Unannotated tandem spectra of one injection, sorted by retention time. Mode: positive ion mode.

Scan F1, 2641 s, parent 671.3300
• 654.3290/100
• 295.2850/57
• 296.2863/26
• 297.2545/26
• 342.0309/15
• 339.9981/11
• 277.2881/7
• 341.0434/5
• 652.9981/5
• 652.1810/3

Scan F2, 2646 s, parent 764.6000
• 184.0732/100
• 186.0776/39
• 185.0769/37
• 187.0809/9
• 124.9998/2

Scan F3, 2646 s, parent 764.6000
• 184.0100/100
• 623.5406/49
• 184.9946/47
• 186.0138/46
• 186.9901/13
• 378.2664/9
• 705.5029/7
• 379.2589/6
• 746.5428/5
• 721.5622/4

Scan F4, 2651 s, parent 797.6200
• 183.9891/100
• 656.6016/13
• 184.9774/13
• 459.2278/4
• 738.5385/3
• 654.5601/2
• 655.5989/2
• 755.5847/2
• 185.9664/2
• 737.4768/2

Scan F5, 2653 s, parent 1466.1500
• 706.6239/100
• 761.6407/99
• 707.6047/93
• 760.6344/91
• 733.6215/20
• 944.7151/19
• 775.6575/16
• 732.5849/15
• 1408.2219/14
• 735.5983/14

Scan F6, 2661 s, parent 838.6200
• 184.0187/100
• 653.6202/31
• 184.9919/22
• 186.0394/4

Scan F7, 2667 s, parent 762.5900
• 184.0438/100
• 185.0449/28
• 378.2942/15
• 186.0350/10
• 385.2702/5
• 744.6403/2

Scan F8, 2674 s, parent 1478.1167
• 718.6271/100
• 760.6295/69
• 732.6173/14
• 774.6110/13
• 943.8114/10
• 744.6869/8
• 1419.2777/8
• 692.6918/7
• 717.6824/6
• 761.8287/6

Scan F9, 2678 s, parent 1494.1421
• 734.6251/100
• 760.6455/91
• 761.7377/16
• 733.6249/14
• 748.6581/13
• 774.6053/11
• 732.7213/8
• 917.6892/6
• 1435.2526/6
• 762.7054/6

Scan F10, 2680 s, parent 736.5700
• 184.0094/100
• 185.0004/31
• 185.9970/13
• 378.2592/5
• 718.4951/2
• 376.2348/2

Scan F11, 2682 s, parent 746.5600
• 605.5872/100
• 184.0230/55
• 604.6211/15
• 703.5184/9
• 603.6002/9
• 184.9645/4
• 606.2829/4
• 577.5641/2

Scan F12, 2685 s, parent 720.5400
• 579.5751/100
• 184.0502/18
• 578.6330/14
• 577.5969/10
• 580.3263/4
• 185.0175/2

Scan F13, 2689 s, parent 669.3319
• 652.2562/100
• 295.2542/87
• 340.0023/24
• 277.3319/9
• 652.9109/3
• 650.8000/2
• 613.5276/2

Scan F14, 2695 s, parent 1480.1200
• 760.6577/100
• 720.6440/91
• 719.6349/86
• 761.6639/54
• 762.6187/53
• 748.7246/41
• 718.6296/41
• 732.7504/36
• 734.6944/26
• 1421.1375/23

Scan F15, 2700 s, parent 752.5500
• 611.5712/100
• 390.2902/25
• 365.2654/15
• 393.2907/15
• 734.5884/14
• 392.2842/14
• 364.2571/11
• 394.2871/8
• 391.2922/8
• 363.2862/7

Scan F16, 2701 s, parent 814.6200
• 184.0313/100
• 629.6101/53
• 771.5764/36
• 673.5873/32
• 185.0102/25
• 755.5663/11
• 186.0415/9
• 772.5569/5
• 674.5861/5
• 691.6043/3

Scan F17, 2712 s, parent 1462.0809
• 943.8273/100
• 760.6614/79
• 703.5997/47
• 745.7129/11
• 744.6824/9
• 774.7510/8
• 1404.2201/6
• 885.7117/6
• 761.2889/6
• 772.8000/5

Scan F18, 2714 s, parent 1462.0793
• 744.6564/100
• 758.7897/68
• 732.5842/67
• 577.6163/50
• 603.7336/50
• 730.8312/44
• 760.6651/40
• 885.8613/39
• 884.4536/29
• 718.5614/28

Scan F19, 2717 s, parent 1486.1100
• 718.6968/100
• 768.6642/77
• 782.8103/51
• 1427.2112/44
• 794.7087/31
• 717.5541/23
• 692.5448/19
• 690.5798/19
• 744.7886/19
• 728.7608/17

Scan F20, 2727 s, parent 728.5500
• 365.2584/100
• 364.2641/84
• 366.2548/42
• 710.5710/27
• 363.2808/15
• 587.5849/12
• 669.4994/9
• 391.3621/3
• 390.3139/2
• 392.2695/2

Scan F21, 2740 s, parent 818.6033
• 184.0151/100
• 677.6034/20
• 633.6227/16
• 550.3403/13
• 759.5908/9
• 758.6805/5
• 508.4284/3
• 801.5413/3
• 184.8429/2

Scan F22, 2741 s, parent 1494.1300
• 760.6312/100
• 734.6401/79
• 761.6479/21
• 733.6476/16
• 774.6454/15
• 748.6443/12
• 943.7306/10
• 762.6370/9
• 732.6111/8
• 1435.2229/7

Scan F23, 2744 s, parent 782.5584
• 723.5718/100
• 184.0806/100
• 599.5796/19
• 641.6323/8
• 627.6143/4
• 724.3383/4
• 722.6654/3

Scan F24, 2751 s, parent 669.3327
• 295.2783/100
• 652.3254/97
• 613.4933/44
• 339.9944/31
• 651.7003/17
• 277.2547/12
• 650.7358/7
• 311.3309/5
• 557.5479/4
• 283.2549/4

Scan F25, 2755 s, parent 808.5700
• 184.0075/100
• 749.5388/79
• 625.5746/15
• 653.5852/6
• 184.8836/3
• 652.5825/2

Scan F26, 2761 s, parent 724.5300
• 364.2552/100
• 361.2793/31
• 706.5747/15
• 266.2523/2

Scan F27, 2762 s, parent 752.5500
• 390.2811/100
• 611.5731/60
• 363.2821/31
• 734.5938/22
• 364.2601/15
• 393.2908/13
• 392.2773/12
• 365.2601/10
• 394.2953/7
• 389.3383/7

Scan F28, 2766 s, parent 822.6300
• 184.0192/100
• 763.5480/14
• 681.6390/12
• 185.0198/6
• 639.6223/5
• 637.5729/3
• 508.4943/2

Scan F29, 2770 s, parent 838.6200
• 184.0222/100
• 653.6260/94
• 185.0084/11
• 652.7988/3
• 262.0293/3

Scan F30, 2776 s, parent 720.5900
• 184.0408/100
• 579.5791/39
• 185.0083/18
• 186.0123/6
• 578.6204/4
• 577.5887/4
• 280.2943/4
• 479.3577/2

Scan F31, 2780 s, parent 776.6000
• 184.0642/100
• 185.0369/26
• 390.2932/25
• 387.2859/10
• 186.0237/9
• 392.3055/7
• 758.5994/6
• 635.5417/2
• 385.2761/2
• 418.4058/2

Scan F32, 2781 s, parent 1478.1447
• 760.6122/100
• 718.5814/96
• 744.6317/21
• 734.5950/19
• 732.6055/16
• 774.6587/15
• 943.7135/10
• 1419.1653/8
• 901.6825/5
• 733.6869/5

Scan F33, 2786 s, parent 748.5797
• 184.0330/100
• 364.2645/40
• 385.2801/17
• 730.5582/8
• 185.0397/5
• 607.6010/4
• 705.5385/3
• 390.2799/2
• 186.0437/2

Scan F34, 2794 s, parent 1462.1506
• 744.6533/100
• 718.6256/95
• 732.6487/13
• 758.6747/13
• 901.6853/7
• 927.7124/6
• 1403.2244/5
• 745.5387/3

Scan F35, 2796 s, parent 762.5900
• 184.0483/100
• 185.0361/28
• 186.0192/11
• 378.2498/3
• 577.5784/3

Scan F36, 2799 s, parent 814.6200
• 184.0197/100
• 629.6284/24
• 185.0118/22
• 755.5933/6
• 186.0358/5
• 771.5164/3
• 673.5412/2

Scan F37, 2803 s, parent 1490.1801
• 746.6359/100
• 744.6501/78
• 745.6401/61
• 758.6266/14
• 760.6746/12
• 759.6831/8
• 1431.2164/7
• 927.8326/6
• 929.7159/6
• 772.6539/6

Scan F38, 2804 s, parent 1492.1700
• 774.6277/100
• 718.6115/86
• 746.6655/48
• 748.6605/40
• 732.6315/38
• 747.6808/36
• 744.6139/36
• 760.6788/28
• 745.6944/19
• 788.7321/15

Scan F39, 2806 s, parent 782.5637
• 627.5758/100
• 723.5463/31
• 184.0499/21
• 641.6023/6
• 599.5690/6
• 628.3627/4

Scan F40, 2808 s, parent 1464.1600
• 746.6791/100
• 718.6387/69
• 745.6880/48
• 719.6519/40
• 744.6848/30
• 720.6674/29
• 760.6906/12
• 732.6187/11
• 1405.2990/8
• 901.7224/7

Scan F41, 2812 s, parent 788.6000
• 184.0269/100
• 185.0067/21
• 603.5574/14
• 186.0014/6

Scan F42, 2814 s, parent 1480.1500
• 761.6572/100
• 719.6385/88
• 760.6468/72
• 720.6479/70
• 762.6418/61
• 718.6375/58
• 746.6711/56
• 734.6833/39
• 774.6339/29
• 1421.2871/25

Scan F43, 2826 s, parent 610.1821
• 355.0693/100
• 285.0091/54
• 221.0839/31
• 299.0612/29
• 149.0445/19
• 239.0945/19
• 497.2709/16
• 281.0506/16
• 400.9837/13
• 418.9942/11

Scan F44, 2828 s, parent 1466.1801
• 746.6516/100
• 720.6506/80
• 747.6873/71
• 748.6595/49
• 719.6666/35
• 718.6600/32
• 760.6975/24
• 734.6314/16
• 721.6542/14
• 1407.2063/13

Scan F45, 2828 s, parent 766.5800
• 625.5783/100
• 707.5558/81
• 184.0496/32
• 723.5960/8
• 626.3192/4
• 526.3815/4
• 378.2692/3
• 379.2780/3
• 708.3090/2

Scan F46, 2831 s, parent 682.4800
• 502.5977/100
• 264.2675/88
• 665.5645/64
• 558.6097/50
• 536.6231/42
• 520.6970/23
• 673.8523/16
• 333.2567/8
• 400.4259/6
• 345.3886/6

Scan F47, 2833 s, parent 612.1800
• 357.0667/100
• 355.0692/64
• 356.0696/39
• 285.0090/31
• 221.0839/27
• 287.0061/25
• 239.0944/18
• 299.0612/18
• 149.0446/17
• 301.0585/16

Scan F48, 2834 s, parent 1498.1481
• 748.6298/100
• 718.7023/53
• 1498.1427/51
• 749.6692/46
• 762.7716/46
• 722.9056/41
• 781.0103/35
• 794.1414/32
• 723.8298/29
• 764.9974/26

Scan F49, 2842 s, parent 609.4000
• 553.3571/100
• 355.0673/59
• 552.3920/24
• 497.3151/9
• 496.3177/5
• 554.0086/4
• 281.0523/3
• 371.1159/3
• 221.0604/3
• 577.1402/3

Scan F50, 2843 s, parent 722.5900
• 184.0231/100
• 663.4647/74
• 185.0093/32
• 364.2361/16
• 186.0099/14
• 359.2544/6
• 607.4132/5
• 704.5478/3

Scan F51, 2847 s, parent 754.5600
• 365.2692/100
• 364.2731/76
• 366.2679/53
• 390.3136/52
• 613.5957/42
• 391.3066/41
• 736.6034/35
• 389.3165/23
• 695.5252/8
• 392.2855/4

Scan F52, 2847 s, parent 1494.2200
• 747.6935/100
• 746.7233/64
• 748.6832/60
• 761.7285/15
• 760.6793/14
• 774.6877/12
• 720.6601/11
• 762.6873/10
• 930.7583/10
• 1435.2513/8

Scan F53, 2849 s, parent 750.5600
• 184.0730/100
• 185.0766/41
• 387.2883/31
• 186.0773/29
• 187.0812/6
• 361.2731/5
• 364.2572/5
• 266.2840/5
• 495.2401/4
• 93.0704/4

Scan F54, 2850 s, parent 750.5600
• 364.2679/100
• 390.2923/66
• 387.3138/46
• 392.3194/40
• 732.6126/32
• 184.0772/28
• 361.2860/17
• 609.5834/15
• 359.3025/13
• 185.0877/13

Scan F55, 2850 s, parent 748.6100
• 184.0474/100
• 185.0199/28
• 186.0268/11
• 364.2692/11
• 385.3069/5

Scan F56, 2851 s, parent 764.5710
• 378.2844/100
• 623.5738/60
• 387.2913/55
• 184.0906/49
• 392.3063/21
• 746.6624/21
• 404.3243/15
• 663.4975/14
• 185.0303/14
• 579.6132/11

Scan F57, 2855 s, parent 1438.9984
• 720.7177/100
• 721.6940/90
• 718.6968/47
• 719.7098/45
• 735.7129/16
• 747.7843/16
• 746.7094/13
• 902.7378/11
• 706.6511/11
• 732.6721/10

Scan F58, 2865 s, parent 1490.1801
• 746.6635/100
• 744.6588/63
• 772.6828/17
• 760.6593/13
• 758.7371/11
• 718.6409/10
• 770.6410/9
• 927.7056/8
• 720.6300/7
• 1431.2672/6

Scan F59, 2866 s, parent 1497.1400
• 749.6871/100
• 748.6549/56
• 747.7259/38
• 722.8002/37
• 1438.3101/35
• 750.7153/34
• 776.7925/28
• 736.6722/26
• 746.7418/25
• 721.6694/24

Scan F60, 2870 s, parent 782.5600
• 723.5447/100
• 184.0330/92
• 627.5774/72
• 641.6306/39
• 599.5460/19
• 724.5390/3
• 184.7919/2

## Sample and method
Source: Homo sapiens
Mass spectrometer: LTQ Orbitrap Velos
Preparation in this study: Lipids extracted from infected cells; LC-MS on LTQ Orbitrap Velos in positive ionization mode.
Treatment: mock infection
Time: 0 h post-infection
Strain: 2B4
Material: cells
Dose: MOI 5
Method: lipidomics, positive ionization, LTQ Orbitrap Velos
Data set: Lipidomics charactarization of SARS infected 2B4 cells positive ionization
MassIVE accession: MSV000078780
